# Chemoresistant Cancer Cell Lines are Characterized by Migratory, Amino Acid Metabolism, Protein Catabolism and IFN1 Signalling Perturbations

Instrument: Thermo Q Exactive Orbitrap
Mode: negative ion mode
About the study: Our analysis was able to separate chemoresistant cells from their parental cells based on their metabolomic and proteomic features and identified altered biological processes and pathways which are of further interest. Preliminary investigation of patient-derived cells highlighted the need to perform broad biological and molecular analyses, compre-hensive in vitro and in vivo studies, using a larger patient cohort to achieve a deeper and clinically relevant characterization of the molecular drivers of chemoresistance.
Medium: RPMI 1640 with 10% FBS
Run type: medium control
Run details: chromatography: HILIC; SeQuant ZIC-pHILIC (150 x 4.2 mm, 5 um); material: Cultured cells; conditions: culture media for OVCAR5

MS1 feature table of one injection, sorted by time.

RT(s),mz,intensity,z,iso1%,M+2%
752,167.0321,1.9e6,-,-,-
752,356.0316,6.4e5,-,-,-
753,144.1703,2.2e6,-,-,-
753,145.0978,2.1e6,-,-,-
753,597.3860,1.8e6,1,38,-
753,297.9031,1.3e6,-,-,-
753,426.8074,8.4e5,-,-,-
753,511.7442,7.9e5,-,-,-
754,145.9383,2.4e6,-,-,-
755,208.9699,2.2e6,-,-,-
755,291.1081,1.8e6,-,-,-
755,207.0506,1.5e6,-,-,-
755,356.1378,9.2e5,-,-,-
755,513.7418,7.9e5,-,-,-
756,243.9520,1.7e6,-,-,-
756,295.9049,1.6e6,-,-,-
756,430.5574,4.9e5,-,-,-
757,526.4595,7.5e5,-,-,-
757,116.9342,7.0e5,-,-,-
757,233.9826,4.6e5,-,-,-
757,313.0899,2.2e6,-,-,-
757,530.4538,1.5e6,-,-,-
757,528.4562,1.2e6,-,-,-
757,532.4512,1.1e6,-,-,-
757,346.8402,8.1e5,-,-,-
757,534.4476,7.4e5,-,-,-
757,229.0328,6.3e5,-,-,-
757,285.7990,5.9e5,-,-,-
757,92.0674,5.4e5,-,-,-
757,823.5537,5.3e5,-,-,-
758,145.0793,1.8e6,-,-,-
758,145.9346,8.9e5,-,-,-
759,343.0086,9.6e5,-,-,-
760,256.2359,7.1e5,-,-,-
762,232.9280,1.3e6,-,-,-
762,234.9256,1.1e6,-,-,-
762,389.6908,5.0e5,-,-,-
762,90.9711,3.1e5,-,-,-
763,348.1057,5.9e5,-,-,-
763,585.2029,3.9e5,-,-,-
764,342.1186,7.3e5,-,-,-
764,293.1755,4.2e5,-,-,-
764,297.1183,3.7e5,-,-,-
765,293.7699,4.7e5,-,-,-
765,222.0978,4.1e5,-,-,-
765,208.8335,3.3e5,-,-,-
767,283.8008,3.3e5,-,-,-
767,295.0828,4.9e5,-,-,-
768,105.0190,1.6e6,-,-,-
768,476.6253,5.4e5,-,-,-
768,280.1032,4.9e5,-,-,-
768,180.0500,3.3e5,-,-,-
768,626.1158,2.7e5,-,-,-
768,594.2088,2.7e5,-,-,-
768,90.0275,1.9e5,-,-,-
769,202.0482,1.6e6,-,-,-
769,290.0876,1.5e6,-,-,-
769,361.1398,8.1e5,-,-,-
769,241.9880,6.6e5,-,-,-
769,740.4969,6.4e5,-,-,-
769,168.0774,5.1e5,-,-,-
769,445.0426,3.5e5,-,-,-
769,606.1254,2.7e5,-,-,-
769,292.1036,2.5e5,-,-,-
770,423.0611,1.3e6,1,21,45
770,183.1387,5.2e5,-,-,-
770,259.9901,3.7e5,-,-,-
770,586.1765,3.4e5,-,-,-
770,604.1277,3.0e5,-,-,-
770,163.0396,2.4e5,-,-,-
770,248.9592,1.9e5,-,-,-
771,175.0608,7.4e5,-,-,-
771,632.4016,4.7e5,-,-,-
771,185.1053,2.3e5,-,-,-
771,265.0732,2.1e5,-,-,-
771,422.0533,2.0e5,-,-,-
771,295.0422,1.9e5,-,-,-
772,190.0935,1.2e6,-,-,-
772,391.1536,1.1e6,1,23,-
772,332.1346,7.0e5,-,-,-
772,326.0908,3.6e5,-,-,-
772,226.7997,3.1e5,-,-,-
772,281.9597,2.7e5,-,-,-
772,205.8580,2.3e5,-,-,-
772,354.0311,2.2e5,-,-,-
772,255.0346,2.1e5,-,-,-
772,263.9857,1.9e5,-,-,-
773,277.9646,1.6e6,1,12,79
773,311.1148,5.6e5,-,-,-
773,405.1038,3.9e5,-,-,-
773,243.9860,3.5e5,-,-,-
773,741.4984,2.4e5,-,-,-
773,228.2045,2.1e5,-,-,-
774,487.3048,6.5e5,1,27,43
774,315.7329,5.3e5,-,-,-
774,171.0660,3.4e5,-,-,-
774,205.8164,3.4e5,-,-,-
774,205.8652,2.8e5,-,-,-
774,203.8188,2.5e5,-,-,-
774,404.6652,2.4e5,-,-,-
774,115.0035,2.3e5,-,-,-
774,205.7945,2.1e5,-,-,-
774,180.0355,2.0e5,-,-,-
775,164.0384,1.4e6,-,-,-
775,295.7687,1.2e6,-,-,-
775,297.7670,9.3e5,-,-,-
775,206.8361,7.5e5,-,-,-
775,204.8379,5.8e5,-,-,-
775,386.6989,4.4e5,-,-,-
775,384.7001,4.0e5,-,-,-
775,178.8148,3.0e5,-,-,-
775,393.1490,2.8e5,-,-,-
775,388.6974,2.6e5,-,-,-
775,858.5692,2.4e5,-,-,-
775,291.0911,1.9e5,-,-,-
775,236.0237,1.8e5,-,-,-
776,165.0402,5.5e5,-,-,-
776,360.1291,2.5e5,-,-,-
776,713.4705,2.2e5,-,-,-
776,263.9343,2.1e5,-,-,-
776,633.4045,1.9e5,-,-,-
777,299.7643,2.7e5,-,-,-
778,261.9366,2.4e5,-,-,-
779,198.8646,3.9e5,-,-,-
780,173.0928,9.6e5,-,-,-
781,587.2008,4.5e5,-,-,-
781,307.7257,2.1e5,-,-,-
782,313.7346,4.2e5,-,-,-
782,242.0404,2.8e5,-,-,-
782,200.0673,2.7e5,-,-,-
782,180.0740,2.6e5,-,-,-
782,281.9805,2.2e5,-,-,-
785,205.8057,2.1e5,-,-,-
785,203.8083,1.9e5,-,-,-
786,172.9576,3.4e5,-,-,-
787,132.0300,5.1e5,-,-,-
787,251.7796,2.4e5,-,-,-
787,132.8635,2.1e5,-,-,-
787,144.9751,4.7e5,-,-,-
787,301.7322,2.9e5,-,-,-
787,198.8295,2.1e5,-,-,-
788,314.6948,8.4e5,-,-,-
788,534.4484,6.6e5,-,-,-
788,196.8317,4.7e5,-,-,-
788,310.6984,4.6e5,-,-,-
789,96.9353,2.0e6,-,-,-
789,530.4533,1.5e6,-,-,-
789,532.4511,1.1e6,-,-,-
789,194.8337,4.7e5,-,-,-
789,249.7815,4.1e5,-,-,-
789,305.7279,3.9e5,-,-,-
789,392.6629,2.5e5,-,-,-
789,524.4606,2.2e5,-,-,-
789,141.9205,2.2e5,-,-,-
790,89.0242,2.1e6,-,-,-
790,325.6912,3.4e5,-,-,-
790,203.7971,2.2e5,-,-,-
790,589.1993,1.9e5,-,-,-
791,312.6969,9.2e5,-,-,-
791,536.4468,2.6e5,-,-,-
791,205.7947,2.4e5,-,-,-
791,205.8644,2.3e5,-,-,-
792,218.7928,1.3e6,-,-,-
792,528.4560,1.3e6,-,-,-
792,259.7824,3.6e5,-,-,-
792,294.7304,2.7e5,-,-,-
793,316.6917,4.5e5,-,-,-
793,205.8579,2.4e5,-,-,-
793,261.9363,2.1e5,-,-,-
796,307.1141,1.3e6,-,-,-
796,157.1230,2.1e5,-,-,-
797,135.0122,3.5e5,-,-,-
797,205.8002,3.2e5,-,-,-
797,216.9600,2.1e5,-,-,-
797,588.3682,2.0e5,-,-,-
797,123.8968,1.9e5,-,-,-
797,135.0494,3.1e5,-,-,-
797,203.8693,2.5e5,-,-,-
798,321.6961,8.8e5,-,-,-
798,526.4584,7.7e5,-,-,-
798,214.9620,4.2e5,-,-,-
798,271.0665,2.1e5,-,-,-
799,334.8215,6.3e5,-,-,-
799,587.3647,4.9e5,-,-,-
799,198.9495,3.2e5,-,-,-
799,197.0301,2.2e5,-,-,-
799,263.9343,2.2e5,-,-,-
799,308.1168,2.1e5,-,-,-
800,332.9883,1.7e6,1,9,52
800,332.8239,1.0e6,-,-,-
800,196.9513,6.2e5,-,-,-
800,135.0402,5.5e5,-,-,-
800,866.3525,4.3e5,2,84,-
800,205.8518,4.2e5,-,-,-
800,414.6245,2.2e5,-,-,-
800,166.0343,2.0e5,-,-,-
800,232.9395,2.0e5,-,-,-
801,330.8260,6.4e5,-,-,-
801,137.9536,3.7e5,-,-,-
801,203.8536,3.5e5,-,-,-
802,236.9229,1.1e6,-,-,-
802,377.0144,3.3e5,-,-,-
803,322.0823,8.9e5,-,-,-
803,366.0840,2.5e5,-,-,-
803,406.0224,2.4e5,-,-,-
803,299.7634,1.9e5,-,-,-
804,102.0558,3.4e5,-,-,-
804,131.0905,2.5e5,-,-,-
804,412.6261,2.3e5,-,-,-
805,389.0865,1.9e5,-,-,-
806,344.1014,2.1e6,-,-,-
807,280.1033,2.1e6,1,11,-
807,329.1083,4.0e5,-,-,-
807,117.0191,3.3e5,-,-,-
807,205.8690,1.9e5,-,-,-
808,87.0084,5.0e5,-,-,-
808,279.9554,3.2e5,-,-,-
808,145.0615,2.2e5,-,-,-
809,161.8843,6.7e5,-,-,-
809,217.0294,6.4e5,-,-,-
809,460.1664,5.5e5,-,-,-
809,290.0876,3.5e5,-,-,-
809,546.1716,2.4e5,-,-,-
809,333.0587,2.3e5,-,-,-
809,287.7972,2.3e5,-,-,-
809,212.7895,2.0e5,-,-,-
810,215.0324,1.5e6,-,-,-
810,186.9225,4.3e5,-,-,-
810,85.0293,4.0e5,-,-,-
810,243.0546,3.4e5,-,-,-
810,282.1190,3.4e5,-,-,-
810,210.9586,2.7e5,-,-,-
810,374.8523,2.0e5,-,-,-
811,119.0347,1.6e6,-,-,-
811,423.0380,7.2e5,-,-,-
811,201.0378,4.1e5,-,-,-
811,245.0274,3.9e5,-,-,-
811,225.0613,2.6e5,-,-,-
811,260.9860,1.9e5,-,-,-
812,547.1680,1.0e6,1,17,-
812,280.9492,9.2e5,-,-,-
812,381.1007,7.5e5,-,-,-
812,258.9881,3.5e5,-,-,-
812,159.0658,2.7e5,-,-,-
812,433.1394,2.4e5,-,-,-
812,147.0296,2.1e5,-,-,-
813,421.0404,1.7e6,-,-,-
813,131.0347,1.6e6,-,-,-
813,677.4951,5.8e5,-,-,-
813,205.8116,3.8e5,-,-,-
813,125.0241,2.3e5,-,-,-
813,245.1251,1.9e5,-,-,-
814,101.0241,1.9e6,-,-,-
814,240.9777,1.7e6,1,11,47
814,149.0452,1.3e6,-,-,-
814,390.1432,7.3e5,-,-,-
814,87.0085,5.1e5,-,-,-
814,319.6982,4.2e5,-,-,-
814,401.0742,2.5e5,-,-,-
814,179.0719,2.4e5,-,-,-
814,95.0136,2.2e5,-,-,-
814,205.0520,2.1e5,-,-,-
814,269.7453,1.9e5,-,-,-
815,170.9966,6.4e5,-,-,-
815,188.9203,3.2e5,-,-,-
815,163.8818,2.1e5,-,-,-
816,153.0166,1.3e6,-,-,-
816,181.0599,4.0e5,-,-,-
816,277.9576,3.7e5,-,-,-
816,488.1612,3.3e5,-,-,-
816,473.2384,3.1e5,-,-,-
816,277.0323,2.7e5,-,-,-
816,422.0445,2.5e5,-,-,-
816,472.1662,2.5e5,-,-,-
817,292.1034,1.0e6,-,-,-
817,345.1031,9.5e5,-,-,-
817,678.4990,3.0e5,-,-,-
817,264.9360,2.6e5,-,-,-
817,168.0497,2.5e5,-,-,-
818,463.0926,2.5e5,-,-,-
818,307.7257,2.1e5,-,-,-
818,510.1428,2.0e5,-,-,-
818,262.9385,4.6e5,-,-,-
818,283.0294,4.5e5,-,-,-
818,139.0068,3.8e5,-,-,-
818,203.8140,3.4e5,-,-,-
818,205.8644,2.6e5,-,-,-
820,115.0398,2.8e5,-,-,-
821,261.7800,2.3e5,-,-,-
822,198.8293,2.0e5,-,-,-
822,89.0215,2.0e5,-,-,-
822,247.7834,1.9e5,-,-,-
823,361.1347,2.0e6,1,15,-
823,317.1086,9.6e5,-,-,-
824,205.8163,2.8e5,-,-,-
824,394.6601,2.3e5,-,-,-
825,451.3279,2.3e6,1,30,-
825,368.1262,1.6e6,-,-,-
825,325.0943,2.8e5,-,-,-
826,423.0563,3.0e5,-,-,-
827,94.9804,2.1e6,-,-,-
827,167.0574,2.6e5,-,-,-
828,739.4961,8.5e5,-,-,-
828,267.7474,2.8e5,-,-,-
828,392.1587,2.8e5,-,-,-
828,237.0288,2.1e5,-,-,-
828,282.9856,2.1e5,-,-,-
828,280.9673,1.7e6,1,13,-
828,318.0953,8.7e5,-,-,-
828,347.1189,2.9e5,-,-,-
828,187.0973,2.0e5,-,-,-
829,278.9697,2.3e6,-,-,-
829,242.9929,6.2e5,-,-,-
829,392.6630,2.3e5,-,-,-
829,220.7902,2.0e5,-,-,-
830,244.0669,1.2e6,-,-,-
830,243.0454,3.9e5,-,-,-
830,310.6980,3.7e5,-,-,-
830,205.7999,3.0e5,-,-,-
830,244.9910,2.7e5,-,-,-
830,203.8020,2.5e5,-,-,-
830,205.8577,2.5e5,-,-,-
830,205.8690,2.4e5,-,-,-
830,285.0451,2.3e5,-,-,-
830,385.1324,2.0e5,-,-,-
830,157.1230,1.9e5,-,-,-
831,203.0534,1.6e6,-,-,-
831,363.1503,1.4e6,-,-,-
831,163.0608,2.7e5,-,-,-
831,177.0920,2.2e5,-,-,-
831,338.7140,2.2e5,-,-,-
831,524.4601,2.0e5,-,-,-
831,219.0453,2.0e5,-,-,-
832,370.1414,2.0e6,-,-,-
832,171.0058,3.2e5,-,-,-
832,118.9333,3.1e5,-,-,-
832,287.7971,2.0e5,-,-,-
832,207.0677,2.0e5,-,-,-
832,279.9732,2.0e5,-,-,-
833,217.0480,5.6e5,-,-,-
834,295.0423,7.6e5,-,-,-
834,303.7301,6.0e5,-,-,-
834,165.0189,4.5e5,-,-,-
834,282.9650,3.7e5,-,-,-
834,129.0191,2.8e5,-,-,-
834,364.1534,2.7e5,-,-,-
834,247.7832,2.0e5,-,-,-
834,171.0659,2.0e5,-,-,-
835,103.9987,2.8e5,-,-,-
835,173.0452,2.8e5,-,-,-
835,511.1743,2.6e5,-,-,-
835,407.0102,2.1e5,-,-,-
836,489.1929,9.0e5,1,21,-
837,549.1840,5.9e5,1,24,-
837,187.0721,5.1e5,-,-,-
837,369.0341,3.7e5,-,-,-
837,615.2355,3.7e5,-,-,-
837,389.0864,2.8e5,-,-,-
838,405.0122,3.3e5,-,-,-
838,323.6937,6.7e5,-,-,-
838,99.0449,3.5e5,-,-,-
838,205.8651,3.4e5,-,-,-
838,205.8056,2.8e5,-,-,-
838,371.0314,2.4e5,-,-,-
838,203.8081,2.1e5,-,-,-
840,205.7944,3.3e5,-,-,-
840,208.8332,2.9e5,-,-,-
840,203.8678,2.7e5,-,-,-
840,536.4465,2.2e5,-,-,-
840,158.8509,2.2e5,-,-,-
840,294.7305,2.0e5,-,-,-
841,159.8865,9.4e5,-,-,-
841,329.0960,7.1e5,-,-,-
841,251.7796,2.1e5,-,-,-
841,299.7632,1.9e5,-,-,-
842,257.7847,2.6e5,-,-,-
842,340.7118,1.9e5,-,-,-
843,94.9803,2.2e6,-,-,-
843,160.8489,3.1e5,-,-,-
843,407.0966,2.4e5,-,-,-
843,351.0784,2.2e5,-,-,-
844,96.9353,1.8e6,-,-,-
844,176.0713,7.0e5,-,-,-
844,278.7107,4.1e5,-,-,-
845,100.9853,8.1e5,-,-,-
847,530.4533,1.7e6,-,-,-
847,528.4559,1.6e6,-,-,-
847,532.4509,1.3e6,-,-,-
847,526.4586,7.3e5,-,-,-
847,534.4486,7.0e5,-,-,-
847,430.5576,7.0e5,-,-,-
847,515.3280,5.0e5,-,-,-
847,412.6262,2.7e5,-,-,-
848,312.1299,9.9e5,-,-,-
848,432.5548,7.5e5,-,-,-
848,229.9468,7.4e5,-,-,-
848,428.5599,5.2e5,-,-,-
848,338.6520,3.9e5,-,-,-
848,434.5529,3.3e5,-,-,-
848,274.7154,2.8e5,-,-,-
